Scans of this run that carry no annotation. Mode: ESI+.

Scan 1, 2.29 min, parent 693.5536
m/z 308.294 ... 20; 326.307 ... 16; 340.323 ... 16; 521.203 ... 11; 524.488 ... 24; 534.534 ... 19; 552.534 ... 100; 552.591 ... 18; 553.540 ... 38; 555.551 ... 13.

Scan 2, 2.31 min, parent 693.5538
m/z 120.143 ... 9; 326.303 ... 23; 524.505 ... 8; 534.525 ... 23; 551.514 ... 8; 552.534 ... 100; 553.532 ... 39; 554.537 ... 11; 555.541 ... 11; 648.311 ... 9.

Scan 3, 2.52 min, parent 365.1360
m/z 105.034 ... 13; 121.107 ... 14; 154.955 ... 16; 165.064 ... 14; 203.178 ... 15; 318.899 ... 15; 325.155 ... 23; 325.212 ... 31; 362.694 ... 16; 365.136 ... 100.

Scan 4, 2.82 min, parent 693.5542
m/z 95.088 ... 8; 313.275 ... 10; 326.308 ... 10; 327.299 ... 9; 437.237 ... 7; 534.524 ... 11; 551.639 ... 7; 552.536 ... 100; 553.540 ... 42; 691.455 ... 9.

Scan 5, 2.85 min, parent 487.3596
m/z 93.072 ... 6; 160.968 ... 6; 163.025 ... 8; 237.117 ... 6; 238.994 ... 6; 257.254 ... 6; 312.306 ... 6; 382.121 ... 6; 384.265 ... 6; 487.359 ... 100.

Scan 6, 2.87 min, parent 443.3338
m/z 95.085 ... 7; 161.044 ... 7; 188.016 ... 8; 199.071 ... 10; 203.000 ... 8; 209.094 ... 8; 271.140 ... 7; 403.137 ... 7; 441.312 ... 27; 443.333 ... 100.

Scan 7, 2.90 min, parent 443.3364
m/z 107.087 ... 20; 121.065 ... 13; 156.079 ... 16; 165.093 ... 14; 273.144 ... 13; 327.264 ... 20; 399.239 ... 13; 402.734 ... 15; 441.463 ... 14; 443.337 ... 100.

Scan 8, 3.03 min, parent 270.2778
m/z 117.958 ... 25; 145.102 ... 22; 173.094 ... 23; 175.147 ... 24; 201.163 ... 38; 217.156 ... 26; 228.146 ... 20; 254.149 ... 20; 258.198 ... 34; 270.279 ... 100.

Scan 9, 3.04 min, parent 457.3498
m/z 135.078 ... 13; 191.112 ... 12; 209.094 ... 13; 213.094 ... 11; 275.082 ... 11; 281.948 ... 14; 288.110 ... 11; 299.778 ... 12; 319.254 ... 11; 457.348 ... 100.

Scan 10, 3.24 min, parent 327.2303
m/z 126.966 ... 21; 192.879 ... 33; 202.872 ... 21; 215.891 ... 50; 220.880 ... 22; 232.865 ... 19; 238.881 ... 26; 261.897 ... 21; 325.216 ... 20; 327.226 ... 100.

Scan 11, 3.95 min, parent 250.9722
m/z 57.027 ... 7; 97.996 ... 14; 113.963 ... 9; 115.960 ... 100; 116.962 ... 10; 117.961 ... 10; 118.003 ... 7; 133.970 ... 20; 170.917 ... 7; 181.912 ... 7.

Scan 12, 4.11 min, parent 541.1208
m/z 202.871 ... 31; 208.884 ... 32; 218.867 ... 34; 246.863 ... 49; 264.873 ... 100; 282.882 ... 39; 335.172 ... 45; 457.102 ... 33; 475.102 ... 35; 493.120 ... 29.

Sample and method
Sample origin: Homo sapiens
Instrument: maXis
Study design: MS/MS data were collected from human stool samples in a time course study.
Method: maXis instrument, MS/MS
Material: stool
Dataset: Human Stool Study from Human Stool
